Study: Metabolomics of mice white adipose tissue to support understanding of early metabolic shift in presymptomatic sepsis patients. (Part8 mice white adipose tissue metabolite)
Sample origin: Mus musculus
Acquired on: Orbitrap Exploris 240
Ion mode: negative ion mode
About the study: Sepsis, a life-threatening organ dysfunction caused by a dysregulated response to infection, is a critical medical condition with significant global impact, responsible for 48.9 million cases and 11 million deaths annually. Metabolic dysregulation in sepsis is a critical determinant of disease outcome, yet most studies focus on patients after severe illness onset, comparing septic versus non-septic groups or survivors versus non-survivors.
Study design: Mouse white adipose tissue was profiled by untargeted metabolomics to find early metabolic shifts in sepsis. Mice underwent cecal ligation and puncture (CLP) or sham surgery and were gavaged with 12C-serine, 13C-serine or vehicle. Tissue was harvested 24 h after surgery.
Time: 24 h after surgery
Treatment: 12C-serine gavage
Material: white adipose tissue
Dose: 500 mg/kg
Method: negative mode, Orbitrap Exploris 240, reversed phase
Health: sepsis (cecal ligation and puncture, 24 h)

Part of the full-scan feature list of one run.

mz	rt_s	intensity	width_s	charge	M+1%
220.083	81	2.8e4	4	-	-
354.976	81	2.7e4	3	-	-
168.836	81	1.3e5	11	-	-
307.892	81	1.0e5	3	-	-
369.898	81	1.0e5	3	-	-
271.915	81	9.6e4	4	-	-
254.986	81	9.4e4	3	-	-
423.963	81	7.6e4	3	-	-
200.881	81	3.9e4	3	-	-
371.895	81	3.7e4	3	-	-
429.869	81	3.3e4	3	-	-
333.921	81	3.0e4	3	-	-
299.919	81	2.8e4	6	-	-
243.900	81	2.6e4	3	-	-
110.976	82	8.6e4	3	-	-
152.002	82	7.3e4	3	-	-
174.829	82	5.7e4	5	-	-
219.899	83	1.4e5	3	-	-
213.910	83	8.4e4	3	-	-
227.931	83	6.2e4	3	-	-
238.911	83	6.0e4	3	-	-
335.888	83	5.0e4	3	-	-
481.818	83	4.6e4	3	-	-
177.933	83	3.5e4	4	-	-
155.884	83	3.2e4	3	-	-
157.881	83	2.9e4	2	-	-
114.031	83	2.9e4	3	-	-
339.838	83	1.2e5	7	1	20
349.868	83	9.2e4	5	-	-
235.962	83	8.8e4	4	-	-
188.941	83	7.5e4	8	-	-
191.073	83	7.2e4	3	-	-
300.040	83	6.5e4	3	-	-
161.004	83	6.3e4	3	-	-
207.009	83	5.2e4	3	-	-
185.947	83	3.2e4	8	-	-
264.925	83	2.9e4	3	-	-
138.907	84	9.0e4	5	-	-
92.920	84	6.7e4	4	-	-
315.085	84	6.0e4	3	-	-
